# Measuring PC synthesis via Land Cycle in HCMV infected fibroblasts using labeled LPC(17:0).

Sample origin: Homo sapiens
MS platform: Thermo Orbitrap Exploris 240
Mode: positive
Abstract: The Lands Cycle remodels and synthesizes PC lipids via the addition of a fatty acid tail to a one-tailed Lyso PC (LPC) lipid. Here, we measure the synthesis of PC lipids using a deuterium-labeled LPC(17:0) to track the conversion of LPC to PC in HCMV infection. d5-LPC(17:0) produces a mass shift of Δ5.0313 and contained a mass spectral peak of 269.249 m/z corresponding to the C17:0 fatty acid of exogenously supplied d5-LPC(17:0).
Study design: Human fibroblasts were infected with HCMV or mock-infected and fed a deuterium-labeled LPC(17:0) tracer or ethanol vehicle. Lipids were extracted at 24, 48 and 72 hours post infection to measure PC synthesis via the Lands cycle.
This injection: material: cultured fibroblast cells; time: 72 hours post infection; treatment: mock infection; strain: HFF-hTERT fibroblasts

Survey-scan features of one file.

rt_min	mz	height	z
17.90	404.2068	2.9e5	-
17.90	548.3582	1.1e5	-
17.90	908.7763	4.1e4	-
17.91	543.4294	5.4e4	-
17.91	485.1587	4.2e4	-
17.91	382.3164	4.1e4	-
17.94	550.3525	1.8e5	-
17.95	459.1335	3.9e4	-
17.96	757.3565	4.5e4	-
17.96	341.1747	4.1e4	-
17.97	341.2687	7.5e4	-
17.97	399.3376	4.3e4	-
17.98	658.4102	5.6e4	-
17.98	726.3695	4.9e4	-
18.00	426.3426	4.8e4	-
18.01	469.2196	1.9e5	-
18.01	617.4665	6.2e4	-
18.01	968.8625	5.2e4	-
18.02	427.1727	3.5e5	-
18.02	412.1887	5.4e4	-
18.04	963.9131	4.6e4	-
18.04	906.8465	4.2e4	-
18.05	685.6164	1.2e5	-
18.06	665.3084	7.8e4	-
18.07	464.3006	4.3e4	-
18.08	701.2537	4.5e4	-
18.09	466.1448	5.2e4	-
18.10	660.3531	5.7e4	-
18.11	419.2621	1.4e5	-
18.11	563.4130	7.9e4	-
18.11	532.3632	7.1e4	-
18.11	431.2428	6.8e4	-
18.11	489.3033	4.4e4	-
18.11	489.4154	4.2e4	-
18.12	904.7453	4.2e4	-
18.16	528.4107	1.7e5	-
18.18	490.2281	2.3e5	-
18.18	448.2694	1.2e5	-
18.18	251.1642	1.1e5	-
18.19	353.2663	5.9e4	-
